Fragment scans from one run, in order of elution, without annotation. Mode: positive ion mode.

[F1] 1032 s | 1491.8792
145.1011(2%)  211.0924(2%)  477.3163(3%)  495.3274(33%)  496.3340(4%)  699.4424(12%)  717.4550(14%)  718.4610(4%)  1393.8976(13%)  1394.9098(15%)  1473.8611(3%)  1474.8711(8%)  1475.8735(3%)  1491.8844(100%)

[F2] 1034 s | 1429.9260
125.0962(1%)  281.1738(2%)  405.1566(2%)  414.2068(2%)  495.3280(34%)  496.3305(12%)  673.4675(8%)  674.4794(2%)  717.4556(13%)  718.4658(7%)  1427.9243(20%)  1429.9276(100%)

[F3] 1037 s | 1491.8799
433.2175(4%)  477.3170(3%)  495.3305(22%)  496.3326(5%)  699.4424(9%)  700.4481(3%)  717.4489(15%)  718.4559(4%)  1393.9043(18%)  1394.9165(17%)  1395.8734(5%)  1473.8425(9%)  1474.8599(5%)  1491.8838(100%)

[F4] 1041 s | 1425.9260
106.8769(3%)  107.0859(2%)  161.1320(3%)  196.1196(2%)  223.1693(4%)  495.3262(28%)  496.3304(5%)  503.2877(3%)  507.2857(3%)  717.4493(12%)  718.4513(3%)  731.4669(11%)  732.4614(3%)  1425.9325(100%)

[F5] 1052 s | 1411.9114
211.0931(2%)  389.1949(4%)  433.2219(5%)  477.3223(2%)  491.2632(3%)  495.3277(48%)  496.3316(11%)  699.4426(2%)  717.4534(39%)  718.4577(14%)  1127.6978(2%)  1185.7288(2%)  1186.7124(2%)  1411.9175(100%)

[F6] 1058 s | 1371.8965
211.0941(3%)  223.1697(2%)  477.3208(1%)  495.3275(40%)  496.3326(9%)  691.4410(12%)  692.4473(5%)  703.4363(12%)  704.4406(5%)  899.5469(2%)  1087.6619(2%)  1088.6674(1%)  1246.5876(1%)  1371.8864(100%)

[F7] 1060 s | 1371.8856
211.0943(2%)  223.1702(2%)  363.1781(2%)  407.2022(2%)  477.3187(2%)  495.3282(45%)  496.3318(14%)  691.4382(17%)  692.4401(9%)  703.4354(13%)  704.4418(6%)  899.5490(2%)  1087.6550(4%)  1371.8864(100%)

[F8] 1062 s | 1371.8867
211.0943(2%)  363.1782(2%)  375.1781(2%)  407.2043(2%)  495.3279(32%)  496.3322(8%)  691.4358(13%)  692.4388(5%)  703.4370(11%)  704.4441(4%)  899.5499(3%)  1087.6545(2%)  1371.8861(100%)

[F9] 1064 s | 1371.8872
211.0945(3%)  363.1782(3%)  477.3178(3%)  495.3281(47%)  496.3304(15%)  497.3370(2%)  691.4384(19%)  692.4439(10%)  703.4355(15%)  704.4423(8%)  899.5531(3%)  1087.6573(3%)  1088.6638(3%)  1371.8867(100%)

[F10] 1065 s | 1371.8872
211.0939(7%)  223.1687(14%)  263.2008(7%)  363.1812(6%)  495.3280(100%)  496.3313(49%)  497.3380(11%)  691.4371(33%)  692.4421(27%)  693.4492(8%)  703.4372(30%)  704.4425(22%)  705.4463(7%)  1371.8870(96%)

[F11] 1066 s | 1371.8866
211.0939(2%)  281.1727(2%)  363.1754(1%)  407.2046(2%)  477.3207(2%)  495.3281(30%)  496.3322(8%)  691.4365(14%)  692.4381(5%)  703.4369(12%)  704.4411(4%)  899.5423(2%)  1087.6521(2%)  1371.8876(100%)

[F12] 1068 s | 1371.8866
363.1766(1%)  407.2032(2%)  495.3277(33%)  496.3320(13%)  497.3381(1%)  691.4382(15%)  692.4427(8%)  703.4414(12%)  704.4415(6%)  899.5471(2%)  926.8137(2%)  1087.6527(1%)  1088.6573(1%)  1371.8879(100%)

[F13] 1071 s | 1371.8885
95.0273(1%)  118.0985(1%)  481.3132(7%)  495.3273(29%)  496.3343(8%)  524.6978(2%)  524.9993(2%)  627.7848(2%)  691.4416(10%)  692.4415(4%)  703.4409(9%)  943.6743(2%)  1369.9059(3%)  1371.8873(100%)

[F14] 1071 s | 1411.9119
389.1945(2%)  433.2204(2%)  477.3131(2%)  495.3275(33%)  495.3906(2%)  496.3315(8%)  503.2997(2%)  715.4423(1%)  717.4530(22%)  718.4577(10%)  719.4584(2%)  969.3337(2%)  1409.8992(5%)  1411.9175(100%)

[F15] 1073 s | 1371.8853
116.9584(6%)  223.1690(20%)  263.2025(8%)  413.3466(7%)  495.3277(35%)  496.3336(10%)  646.5016(6%)  688.7957(6%)  691.4370(7%)  703.4371(8%)  906.6107(7%)  1191.3770(7%)  1277.8578(7%)  1371.8849(100%)

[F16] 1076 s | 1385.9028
119.8391(5%)  139.9044(4%)  161.9439(5%)  221.0328(5%)  223.0703(5%)  223.1707(5%)  436.9610(6%)  495.3250(31%)  496.3297(6%)  524.5098(6%)  691.4333(11%)  717.4498(11%)  1385.8972(100%)

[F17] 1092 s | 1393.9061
371.1816(6%)  433.2231(6%)  481.3188(5%)  495.3281(92%)  496.3320(37%)  497.3389(7%)  699.4469(24%)  700.4474(20%)  717.4489(34%)  718.4589(25%)  903.7674(5%)  1267.5082(5%)  1376.9467(7%)  1393.9053(100%)

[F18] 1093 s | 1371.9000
97.0647(2%)  495.3286(35%)  496.3341(10%)  677.4204(16%)  678.4319(3%)  717.4564(13%)  1371.8881(100%)

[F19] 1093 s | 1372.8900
211.0932(2%)  442.5365(2%)  481.3133(2%)  495.3291(38%)  496.3350(11%)  677.4174(15%)  678.4290(3%)  679.4307(2%)  717.4558(12%)  718.4603(8%)  1114.9795(2%)  1138.5105(2%)  1325.7363(2%)  1372.8909(100%)

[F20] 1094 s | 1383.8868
268.1414(5%)  297.9465(6%)  481.3159(8%)  495.3271(30%)  689.4252(11%)  717.4546(21%)  718.4533(10%)  807.7611(6%)  1077.3638(6%)  1114.4622(6%)  1202.5986(7%)  1383.8899(100%)

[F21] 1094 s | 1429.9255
188.8749(3%)  200.1927(3%)  269.2153(3%)  285.2230(3%)  376.3717(4%)  495.3288(32%)  496.3355(11%)  717.4504(12%)  735.4597(4%)  1181.1292(4%)  1427.8984(6%)  1429.9269(100%)

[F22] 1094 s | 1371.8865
167.0669(4%)  223.1698(6%)  349.1661(4%)  495.3277(82%)  496.3340(37%)  497.3362(6%)  583.3372(5%)  677.4238(25%)  678.4247(21%)  717.4545(25%)  718.4594(23%)  719.4591(5%)  1183.8302(5%)  1371.8893(100%)

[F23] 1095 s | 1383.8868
112.0025(7%)  163.8981(8%)  256.9660(8%)  481.3095(12%)  495.3273(53%)  717.4489(9%)  994.0662(9%)  1383.8878(100%)

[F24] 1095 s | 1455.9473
251.1391(3%)  275.1134(3%)  495.3277(45%)  496.3308(10%)  717.4526(10%)  718.4502(4%)  761.4767(14%)  762.4878(4%)  922.9889(3%)  988.7891(3%)  1455.9456(100%)

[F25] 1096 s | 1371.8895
211.0936(2%)  349.1639(1%)  389.1957(1%)  433.2211(1%)  477.3185(1%)  495.3283(32%)  496.3299(8%)  677.4197(14%)  678.4260(6%)  717.4533(14%)  718.4570(6%)  899.5416(1%)  1087.6522(1%)  1371.8877(100%)

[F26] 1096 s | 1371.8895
167.0686(2%)  211.0940(2%)  349.1611(3%)  393.1888(2%)  433.2190(2%)  477.3198(2%)  495.3283(45%)  496.3315(15%)  677.4216(17%)  678.4295(7%)  717.4549(16%)  718.4583(10%)  1087.6448(3%)  1371.8851(100%)

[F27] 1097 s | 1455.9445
433.2218(7%)  495.3282(50%)  496.3298(16%)  563.4902(2%)  660.7192(2%)  699.4465(2%)  717.4555(13%)  718.4637(6%)  719.4606(2%)  761.4778(18%)  762.4877(10%)  1171.7106(2%)  1265.8450(2%)  1455.9426(100%)

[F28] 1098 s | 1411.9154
211.0946(2%)  245.1138(2%)  389.1925(3%)  433.2193(2%)  463.3084(2%)  477.3216(2%)  495.3279(44%)  496.3359(8%)  699.4434(2%)  717.4510(29%)  718.4554(10%)  719.4627(3%)  1189.7913(2%)  1411.9166(100%)

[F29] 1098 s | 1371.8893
211.0940(10%)  349.1622(6%)  477.3198(7%)  495.3279(89%)  496.3316(44%)  497.3373(10%)  677.4201(34%)  678.4233(20%)  679.4282(6%)  717.4520(28%)  718.4572(24%)  719.4527(12%)  1088.6532(7%)  1371.8885(100%)

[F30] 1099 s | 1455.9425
223.1700(1%)  263.2003(1%)  433.2209(3%)  477.2467(1%)  477.3175(2%)  495.3280(32%)  496.3308(8%)  717.4516(12%)  718.4542(6%)  761.4777(10%)  762.4884(5%)  1171.7090(2%)  1172.7184(1%)  1455.9441(100%)

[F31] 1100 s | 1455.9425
223.1699(5%)  433.2199(6%)  477.3196(5%)  495.3282(85%)  496.3317(51%)  497.3386(12%)  569.8067(4%)  717.4572(19%)  718.4589(20%)  719.4669(5%)  761.4804(28%)  762.4821(26%)  1162.5533(4%)  1455.9446(100%)

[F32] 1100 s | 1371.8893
211.0942(2%)  281.1725(2%)  393.1899(2%)  433.2205(2%)  477.3174(2%)  495.3281(31%)  496.3306(7%)  677.4218(14%)  678.4258(4%)  699.4492(1%)  717.4520(13%)  718.4559(5%)  1087.6616(2%)  1371.8870(100%)

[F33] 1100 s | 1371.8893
211.0946(3%)  389.1947(3%)  393.1889(3%)  477.3206(2%)  495.3282(42%)  496.3321(16%)  497.3363(2%)  677.4223(16%)  678.4275(9%)  717.4521(15%)  718.4562(9%)  719.4661(2%)  1087.6522(3%)  1371.8888(100%)

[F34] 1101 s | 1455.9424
211.0939(1%)  281.1701(2%)  433.2224(4%)  495.3279(36%)  496.3320(12%)  717.4515(11%)  718.4584(6%)  761.4773(13%)  762.4885(5%)  763.4907(1%)  983.6089(2%)  1171.7051(2%)  1172.7020(1%)  1455.9449(100%)

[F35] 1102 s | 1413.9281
389.1926(1%)  391.2084(1%)  477.3199(1%)  481.3149(1%)  495.3284(32%)  496.3316(9%)  701.4611(1%)  717.4525(14%)  718.4518(9%)  719.4667(9%)  720.4748(3%)  721.4635(1%)  1411.9275(13%)  1413.9302(100%)

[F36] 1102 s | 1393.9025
107.0853(4%)  133.1013(2%)  223.1689(3%)  263.2007(2%)  495.3279(33%)  495.3929(2%)  496.3330(9%)  699.4437(10%)  700.4487(2%)  717.4511(18%)  718.4514(9%)  921.5827(2%)  1110.6685(2%)  1393.9082(100%)

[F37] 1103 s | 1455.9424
107.0858(1%)  211.0943(1%)  382.3535(1%)  389.1952(1%)  433.2216(4%)  477.2488(1%)  495.3278(26%)  496.3321(8%)  717.4525(9%)  718.4598(4%)  761.4835(10%)  762.4858(1%)  1453.9543(4%)  1455.9449(100%)

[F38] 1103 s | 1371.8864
123.0804(8%)  211.0943(4%)  223.1690(9%)  477.3223(4%)  481.3168(4%)  495.3281(90%)  496.3315(57%)  497.3376(13%)  677.4255(32%)  678.4260(20%)  679.4316(11%)  717.4542(36%)  718.4567(30%)  1371.8911(100%)

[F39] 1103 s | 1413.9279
247.1308(2%)  391.2068(1%)  495.3275(41%)  496.3329(17%)  497.3372(5%)  717.4524(18%)  718.4538(12%)  719.4636(14%)  720.4758(6%)  721.4583(5%)  911.7507(1%)  941.6006(1%)  1129.6951(1%)  1413.9315(100%)

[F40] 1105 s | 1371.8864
211.0943(1%)  223.1695(1%)  477.3209(1%)  481.3162(3%)  495.3277(27%)  496.3327(9%)  677.4219(12%)  678.4266(5%)  717.4538(12%)  718.4548(4%)  899.5437(2%)  900.5571(1%)  1087.6744(2%)  1371.8876(100%)

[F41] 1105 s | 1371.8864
135.1174(1%)  211.0936(2%)  223.1695(1%)  263.2018(2%)  481.3156(4%)  495.3278(34%)  496.3311(11%)  677.4220(13%)  678.4293(6%)  679.4328(3%)  717.4528(12%)  718.4532(7%)  900.5529(1%)  1371.8873(100%)

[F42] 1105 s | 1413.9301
281.1712(3%)  389.1958(3%)  391.2086(1%)  477.3216(1%)  495.3283(41%)  496.3323(15%)  497.3369(3%)  717.4550(20%)  718.4575(10%)  719.4656(10%)  720.4788(3%)  721.4537(1%)  1411.9253(18%)  1413.9287(100%)

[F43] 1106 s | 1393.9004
123.0807(2%)  214.0109(2%)  223.1688(4%)  263.2007(2%)  325.8415(2%)  495.3284(27%)  496.3350(6%)  699.4387(12%)  700.4429(8%)  717.4517(12%)  718.4573(6%)  763.3510(2%)  1147.5670(2%)  1393.9032(100%)

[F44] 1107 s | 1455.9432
281.1703(4%)  291.9503(3%)  296.2256(3%)  495.3281(28%)  496.3297(14%)  717.4553(14%)  761.4816(14%)  1455.9414(100%)

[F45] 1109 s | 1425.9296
389.1955(2%)  433.2213(2%)  495.3280(17%)  496.3340(5%)  509.3432(18%)  510.3497(5%)  717.4525(13%)  718.4613(7%)  731.4696(13%)  732.4722(5%)  991.2518(1%)  1061.0520(1%)  1263.5916(1%)  1425.9336(100%)

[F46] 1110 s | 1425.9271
211.0932(3%)  389.1913(4%)  433.2234(4%)  477.3102(2%)  495.3282(28%)  496.3354(9%)  509.3439(27%)  509.9925(2%)  510.3497(9%)  717.4525(17%)  718.4609(5%)  731.4706(12%)  732.4761(9%)  1425.9346(100%)

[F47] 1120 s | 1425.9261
381.2371(2%)  389.1948(4%)  433.2223(4%)  495.3292(18%)  496.3359(3%)  509.3444(18%)  510.3499(2%)  717.4547(12%)  731.4651(13%)  776.3416(2%)  800.7989(3%)  802.0658(2%)  1001.9360(2%)  1425.9373(100%)

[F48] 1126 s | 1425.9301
211.0935(1%)  389.1942(1%)  433.2237(1%)  495.3278(12%)  496.3344(4%)  509.3438(12%)  510.3521(3%)  699.4412(1%)  717.4522(9%)  718.4587(4%)  731.4700(7%)  732.4764(4%)  1127.6984(1%)  1425.9346(100%)

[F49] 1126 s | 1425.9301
281.1720(2%)  389.1950(4%)  433.2216(5%)  495.3286(20%)  496.3324(7%)  509.3441(21%)  510.3515(6%)  511.3560(1%)  717.4531(17%)  718.4575(8%)  719.4583(2%)  731.4684(15%)  732.4682(7%)  1425.9346(100%)

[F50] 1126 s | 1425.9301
162.1409(5%)  211.0934(5%)  495.3268(46%)  496.3327(19%)  503.3051(5%)  509.3439(40%)  510.3507(19%)  717.4481(31%)  718.4549(33%)  731.4678(25%)  732.4738(14%)  1128.6575(5%)  1129.3016(5%)  1425.9397(100%)

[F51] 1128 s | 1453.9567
211.0936(2%)  278.1919(2%)  433.2222(2%)  477.3207(2%)  495.3282(21%)  496.3356(7%)  537.3762(13%)  538.3827(3%)  717.4561(12%)  718.4628(6%)  759.4949(12%)  760.5145(3%)  1451.9487(6%)  1453.9634(100%)

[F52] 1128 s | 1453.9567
223.1694(2%)  495.3280(22%)  496.3312(6%)  537.3757(13%)  538.3799(7%)  675.0379(2%)  717.4564(16%)  718.4604(8%)  759.5067(11%)  760.5050(8%)  939.5806(2%)  1200.7715(2%)  1427.8147(2%)  1453.9661(100%)

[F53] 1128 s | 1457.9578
495.3260(26%)  496.3286(4%)  717.4533(6%)  720.4367(3%)  763.4985(11%)  899.2036(3%)  1309.2188(3%)  1455.9661(28%)  1457.9563(100%)

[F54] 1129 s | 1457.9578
101.8812(3%)  215.9631(5%)  495.3292(50%)  496.3310(15%)  717.4484(8%)  718.4529(7%)  763.4942(19%)  1276.9269(5%)  1390.7006(5%)  1457.9619(100%)

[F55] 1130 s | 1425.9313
389.1938(4%)  433.2196(2%)  485.2909(1%)  495.3286(23%)  496.3343(6%)  503.3000(2%)  509.3447(14%)  510.3517(4%)  699.4453(2%)  717.4523(15%)  718.4586(8%)  731.4691(15%)  732.4777(5%)  1425.9340(100%)

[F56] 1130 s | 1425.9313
211.0942(3%)  281.1718(2%)  389.1933(3%)  433.2217(3%)  495.3271(25%)  496.3342(8%)  509.3453(22%)  510.3510(6%)  699.4528(2%)  717.4545(13%)  718.4603(10%)  731.4707(15%)  732.4749(7%)  1425.9362(100%)

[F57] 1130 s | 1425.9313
433.2213(7%)  495.3282(86%)  496.3346(31%)  509.3470(34%)  510.3485(27%)  549.7263(8%)  673.4658(10%)  717.4515(42%)  718.4593(23%)  731.4741(28%)  732.4768(22%)  733.4800(12%)  735.4641(9%)  1425.9376(100%)

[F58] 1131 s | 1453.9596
433.2193(8%)  495.3281(65%)  496.3353(23%)  497.3329(6%)  537.3743(35%)  538.3808(23%)  717.4491(37%)  718.4579(24%)  759.5084(18%)  760.5093(19%)  761.5142(9%)  850.9903(7%)  1330.6252(6%)  1453.9645(100%)

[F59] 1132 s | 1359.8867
109.0651(1%)  167.0690(1%)  363.1779(2%)  407.2050(3%)  495.3286(35%)  496.3339(6%)  673.4247(2%)  691.4351(21%)  692.4377(9%)  694.5665(2%)  774.1472(1%)  778.7165(1%)  1191.8604(1%)  1359.8862(100%)

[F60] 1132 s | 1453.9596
389.1955(4%)  433.2213(2%)  485.2903(1%)  495.3278(21%)  496.3340(7%)  537.3751(15%)  538.3840(4%)  699.4489(1%)  717.4543(15%)  718.4534(7%)  759.5038(12%)  760.5086(4%)  1451.9298(1%)  1453.9651(100%)

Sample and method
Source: Theonella swinhoei
Acquired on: Q Exactive
Preparation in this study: Sponge extracts analysed by LC-MS on a Q Exactive; extraction phases and collision energy settings varied between runs.
Method: stepped collision energy
Project: Theonella swinhoei (white chemotype)
